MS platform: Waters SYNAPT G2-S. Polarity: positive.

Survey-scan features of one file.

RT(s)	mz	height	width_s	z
332	104.993	1.6e2	3	-
334	938.214	1.7e2	3	-
334	384.562	3.0e2	1	-
335	126.022	1.9e2	3	-
335	418.579	3.6e2	3	-
335	769.131	1.7e2	2	-
335	157.974	1.5e2	4	-
336	157.043	2.2e2	2	-
337	768.129	3.8e2	3	-
337	240.985	1.8e2	1	-
337	261.130	4.4e2	2	-
337	836.154	2.1e2	1	-
337	419.078	1.9e2	1	-
337	150.112	3.0e2	1	-
337	183.116	1.5e2	1	-
338	170.130	2.4e2	1	-
338	198.160	1.8e2	4	-
338	470.114	4.5e2	1	-
338	136.063	3.5e2	3	-
338	139.123	2.1e2	1	-
338	511.184	2.0e2	2	-
338	183.112	3.1e2	2	-
338	193.132	1.6e2	4	-
338	158.013	1.5e2	6	-
338	150.114	3.9e2	1	-
339	172.944	2.3e2	3	-
339	130.934	1.9e2	2	-
339	419.583	1.6e2	1	-
339	84.996	2.6e2	1	-
339	769.126	2.1e2	3	-
339	177.128	1.6e2	2	-
339	149.024	2.8e2	6	-
339	240.987	1.6e2	1	-
339	939.219	2.3e2	1	-
339	480.602	1.9e2	1	-
340	125.028	2.1e2	2	-
340	338.968	2.0e2	2	-
340	183.114	3.2e2	2	-
340	139.123	3.2e2	1	-
340	154.123	2.1e2	2	-
340	938.215	5.3e2	3	1
340	157.042	1.6e2	1	-
341	170.129	2.7e2	1	-
341	126.022	2.3e2	4	-
341	102.968	2.3e2	3	-
341	431.220	1.7e2	2	-
341	384.565	3.8e2	3	-
341	301.075	1.5e2	2	-
341	261.132	2.7e2	5	-
341	197.131	1.8e2	2	-
341	329.153	1.6e2	2	-
342	170.096	1.6e2	2	-
342	939.208	1.5e2	5	-
342	125.028	1.6e2	2	-
342	280.094	4.0e2	2	-
342	198.163	1.9e2	2	-
342	193.132	1.5e2	2	-
342	460.606	2.0e2	3	-
342	140.002	6.0e2	3	-
343	508.002	3.1e2	3	-
343	99.979	2.4e2	1	-
343	214.956	2.0e2	2	-
343	177.127	1.6e2	1	-
343	194.118	5.9e2	3	-
343	488.589	2.0e2	3	-
343	219.058	1.6e2	4	-
344	469.613	4.0e2	1	-
344	171.150	3.4e2	3	-
344	154.122	2.4e2	2	-
344	384.565	4.8e2	3	-
344	419.584	3.4e2	3	2
344	938.223	2.2e2	2	-
344	305.157	3.0e2	4	-
344	136.062	3.3e2	4	-
344	838.163	1.9e2	3	-
344	938.210	1.7e2	2	-
345	768.121	5.6e2	3	-
345	214.953	2.3e2	4	-
345	157.134	1.6e2	4	-
347	99.979	1.8e2	5	-
347	419.587	2.5e2	4	-
347	187.146	1.5e2	4	-
348	283.175	3.5e2	9	-
348	172.944	2.1e2	2	-
348	418.577	1.5e2	4	-
348	183.115	3.3e2	7	-
348	150.113	3.2e2	6	-
349	420.088	2.8e2	1	-
349	301.074	1.6e2	1	-
349	433.582	1.5e2	1	-
349	384.564	3.3e2	7	-
349	150.111	2.4e2	2	-
349	125.027	2.3e2	3	-
349	296.956	1.8e2	1	-
349	182.190	1.6e2	2	-
350	149.023	1.6e2	3	-
350	133.087	2.2e2	1	-
350	240.990	1.7e2	1	-
350	140.000	4.4e2	1	-
350	419.586	3.0e2	2	-
350	102.969	1.5e2	4	-
351	768.120	3.6e2	4	-
351	111.092	3.2e2	3	-
351	435.572	2.6e2	1	-
351	305.157	2.8e2	2	-
351	140.002	4.9e2	2	-
351	339.228	4.3e2	6	-
351	384.568	2.4e2	2	-
352	214.954	2.6e2	2	-
352	340.228	2.0e2	3	-
352	133.086	1.5e2	2	-
352	177.127	2.2e2	4	-
352	128.954	3.3e2	1	-
352	157.043	2.1e2	4	-
352	139.123	2.7e2	3	-
352	769.126	1.8e2	2	-
352	170.129	2.5e2	2	-
353	82.998	3.9e2	4	-
353	170.097	1.7e2	2	-
353	197.130	1.5e2	1	-
353	283.176	2.9e2	5	-
353	262.978	2.0e2	2	-
354	305.152	1.9e2	1	-
354	214.955	4.0e2	3	-
354	99.979	1.4e2	3	-
355	508.001	2.2e2	3	-
355	183.113	2.6e2	2	-
355	193.131	2.1e2	1	-
355	252.169	1.9e2	1	-
356	187.128	1.8e2	1	-
357	214.956	2.5e2	1	-
357	187.146	2.1e2	1	-
357	126.021	1.7e2	2	-
357	338.970	1.8e2	1	-
357	159.059	1.4e2	1	-
357	339.225	1.9e2	7	-
357	384.564	3.6e2	1	-
357	768.115	2.8e2	3	-
357	198.160	2.4e2	2	-
357	192.159	1.7e2	2	-
358	125.026	2.2e2	3	-
358	214.955	3.2e2	2	-
360	338.965	1.6e2	4	-
360	403.537	1.5e2	3	-
361	171.150	3.4e2	2	-
361	111.093	3.9e2	4	-
361	136.063	2.3e2	2	-
361	99.979	1.8e2	3	-
361	154.124	1.5e2	3	-
361	150.113	4.2e2	2	-
361	139.124	2.5e2	7	-
362	195.121	1.6e2	5	-
362	490.285	1.6e2	3	-
363	183.114	2.7e2	2	-
363	305.157	2.3e2	3	-
363	128.954	2.9e2	2	-
363	197.128	2.1e2	1	-
363	172.944	2.7e2	1	-
363	384.566	2.7e2	1	-
363	497.627	1.8e2	1	-
364	177.129	1.5e2	2	-
364	150.114	2.4e2	1	-
364	768.122	4.1e2	2	-
364	283.174	2.5e2	1	-
364	214.954	3.5e2	2	-
364	183.114	2.5e2	3	-
364	157.976	1.6e2	6	-
364	125.026	1.6e2	11	-
365	140.002	5.7e2	5	-
365	170.098	1.4e2	3	-
365	219.056	2.5e2	1	-
365	136.932	1.9e2	1	-
365	126.023	2.7e2	2	-
365	268.142	1.5e2	2	-
366	210.112	1.7e2	1	-
366	338.971	2.4e2	1	-
367	133.086	1.6e2	4	-
367	349.183	3.2e2	2	-
367	769.123	2.1e2	2	-
367	271.203	1.9e2	1	-
367	217.105	1.8e2	1	-
367	508.002	2.2e2	1	-
367	99.979	1.7e2	2	-
368	327.201	5.8e2	8	-
368	136.061	2.7e2	3	-
368	384.565	1.9e2	2	-
368	170.129	2.8e2	1	-
368	327.204	5.3e2	2	-
369	182.191	1.6e2	2	-
369	187.127	1.8e2	1	-
369	214.952	1.7e2	4	-
370	271.204	3.4e2	1	-
370	429.039	1.9e2	2	-
370	384.565	2.7e2	1	-
370	183.113	2.5e2	1	-
370	133.086	1.6e2	4	-
370	261.129	2.0e2	3	-
371	768.121	5.5e2	3	1
371	139.125	2.1e2	4	-
371	150.114	4.3e2	3	-
371	171.149	4.2e2	3	-
371	82.998	3.8e2	6	-
372	256.966	4.8e2	5	-
373	328.207	1.7e2	1	-
374	172.944	1.9e2	4	-
374	271.202	5.4e2	6	-
374	768.130	4.1e2	2	-
374	192.160	1.9e2	2	-
374	83.999	1.6e2	4	-
374	157.976	1.9e2	2	-
374	136.062	3.1e2	6	-
374	128.954	3.4e2	1	-
375	111.091	3.1e2	1	-
375	338.968	1.8e2	1	-
375	124.089	1.8e2	1	-
375	280.095	6.1e2	2	-
375	102.969	2.0e2	1	-
375	161.096	1.6e2	1	-
376	140.002	4.8e2	12	-
376	348.236	2.6e2	1	-
376	157.043	2.0e2	2	-
376	384.565	3.4e2	1	-
376	136.063	3.2e2	1	-
376	139.123	2.3e2	3	-
376	327.200	2.9e2	5	-
376	197.129	1.6e2	3	-
377	281.099	1.9e2	1	-
377	170.129	2.3e2	3	-
377	150.113	4.7e2	1	-
377	158.014	1.7e2	1	-
378	312.229	5.6e2	4	-
378	769.121	1.8e2	4	-
378	199.182	1.8e2	2	-
379	195.121	1.7e2	1	-
379	287.081	1.4e2	1	-
379	271.200	3.9e2	2	-
379	187.127	2.5e2	1	-
379	217.103	1.6e2	2	-
379	126.022	1.5e2	3	-
379	214.954	2.7e2	6	-
379	508.004	2.0e2	1	-
379	177.128	1.7e2	3	-
380	154.123	2.1e2	1	-
380	157.043	2.0e2	2	-
380	354.239	4.0e2	1	-
380	125.027	2.1e2	2	-
380	768.127	4.8e2	1	-
380	519.620	2.2e2	1	-
380	312.232	4.7e2	1	-
380	149.024	2.9e2	3	-
380	99.979	1.9e2	3	-
381	111.092	3.0e2	1	-
381	199.180	1.9e2	2	-
381	161.096	1.7e2	2	-
381	194.118	6.1e2	5	-
381	327.198	1.9e2	1	-
382	82.998	4.4e2	1	-
382	172.945	1.9e2	6	-
382	124.025	5.7e2	5	-
382	519.622	1.8e2	1	-
382	385.065	2.6e2	4	-
382	454.605	2.0e2	1	-
382	179.118	2.4e2	2	-
382	338.242	2.2e2	3	-
383	508.003	1.8e2	3	-
384	371.224	2.7e2	3	-
384	429.038	1.5e2	3	-
384	170.129	1.9e2	5	-
384	240.986	1.8e2	3	-
384	769.115	1.5e2	4	-
385	256.965	5.8e2	7	-
386	142.035	1.8e2	2	-
386	388.256	4.8e2	3	-
386	126.022	1.7e2	4	-
386	99.978	2.3e2	1	-
386	133.086	2.3e2	2	-
387	271.200	4.0e2	1	-
387	388.251	2.5e2	3	-
387	508.003	2.1e2	5	-
387	327.203	3.2e2	6	-
387	338.966	2.4e2	1	-
387	214.954	2.3e2	3	-
387	393.212	2.2e2	3	-
387	157.974	1.7e2	4	-
387	187.145	2.7e2	3	-
387	198.161	1.8e2	6	-
387	428.035	6.2e2	2	1
387	271.205	3.9e2	1	-
387	139.124	2.4e2	1	-
387	158.013	1.9e2	4	-
388	371.228	5.4e2	3	-
388	455.611	3.9e2	1	-
388	908.207	2.9e2	2	-
388	154.124	1.6e2	2	-
388	124.025	5.9e2	7	-
389	256.966	5.4e2	2	-
389	199.181	1.6e2	2	-
389	388.257	3.6e2	4	-
389	372.234	1.9e2	1	-
389	150.111	1.5e2	3	-
390	476.619	2.8e2	3	-
390	271.201	3.6e2	1	-
390	910.227	1.8e2	4	-
390	426.593	3.4e2	2	-
390	768.113	3.1e2	1	-
390	455.611	4.1e2	1	-
390	139.123	2.0e2	3	-
391	82.999	3.3e2	2	-
391	170.129	2.6e2	2	-
391	271.203	2.4e2	3	-
391	769.127	2.2e2	5	-
391	385.068	2.9e2	1	-
391	126.023	2.1e2	3	-
392	852.178	2.4e2	4	-
392	327.200	1.6e2	3	-
392	102.969	1.5e2	3	-
392	455.617	2.3e2	3	-
392	384.564	5.7e2	4	-
392	256.961	3.0e2	2	-
392	179.119	2.2e2	2	-
392	99.979	2.2e2	2	-
392	210.114	1.9e2	1	-
392	215.127	1.7e2	4	-
392	157.043	1.5e2	2	-
393	136.062	4.5e2	2	-
393	256.965	5.3e2	4	-
393	768.111	3.8e2	2	-
393	261.128	1.9e2	2	-
393	256.968	2.5e2	2	-
393	130.933	1.8e2	2	-
393	214.957	1.5e2	2	-
394	124.025	6.0e2	6	-
394	125.026	1.9e2	2	-
394	197.131	1.6e2	1	-
394	240.989	2.2e2	2	-
394	768.122	5.2e2	11	-
394	142.035	2.0e2	3	-
394	159.059	1.5e2	2	-
395	150.113	3.2e2	2	-
395	128.955	2.7e2	3	-
395	177.127	2.4e2	1	-
395	182.191	2.2e2	1	-
395	161.096	1.6e2	3	-
395	214.954	3.5e2	1	-
395	312.229	2.9e2	2	-
395	455.110	1.9e2	2	-
395	385.070	2.4e2	2	-
395	426.595	2.4e2	2	-
395	508.003	2.3e2	2	-
395	197.129	1.8e2	1	-
395	482.619	2.0e2	3	-
395	157.974	1.5e2	5	-
395	170.130	1.5e2	5	-
395	476.621	2.2e2	2	-
396	910.214	1.7e2	5	-
396	187.127	1.5e2	5	-
396	111.093	3.8e2	4	-
396	171.150	3.4e2	2	-
396	297.030	1.6e2	2	-
396	465.599	1.5e2	1	-
396	312.227	1.5e2	3	-
396	768.131	3.6e2	6	-
396	393.209	1.9e2	3	-
396	214.956	2.1e2	3	-
396	455.617	1.8e2	4	-
396	473.580	1.5e2	6	-
397	195.122	1.6e2	2	-
397	301.077	1.8e2	4	-
398	140.002	5.7e2	4	-
398	371.230	3.9e2	2	-
398	125.026	2.6e2	2	-
399	908.204	4.0e2	7	-
399	271.202	1.5e2	4	-
399	111.092	3.2e2	2	-
399	319.171	2.3e2	2	-
399	338.248	1.5e2	1	-
400	910.208	2.2e2	1	-
400	170.130	2.2e2	1	-
400	908.216	4.0e2	1	-
400	476.621	3.0e2	1	-
401	455.111	3.1e2	1	-
401	371.228	3.5e2	1	-
401	385.068	1.7e2	6	-
401	476.613	2.6e2	1	-
401	455.607	1.9e2	3	-
402	261.129	2.1e2	3	-
402	187.145	2.0e2	1	-
402	432.277	4.3e2	3	-
402	128.954	2.6e2	1	-
402	276.053	2.4e2	2	-
402	161.097	2.2e2	1	-
402	415.251	4.1e2	1	1
402	909.210	2.4e2	4	-
402	125.026	1.5e2	4	-
403	455.106	3.7e2	1	-
403	299.141	3.1e2	1	-
403	338.966	2.4e2	1	-
403	437.237	1.9e2	2	-
403	183.113	4.3e2	2	-
403	157.044	1.5e2	3	-
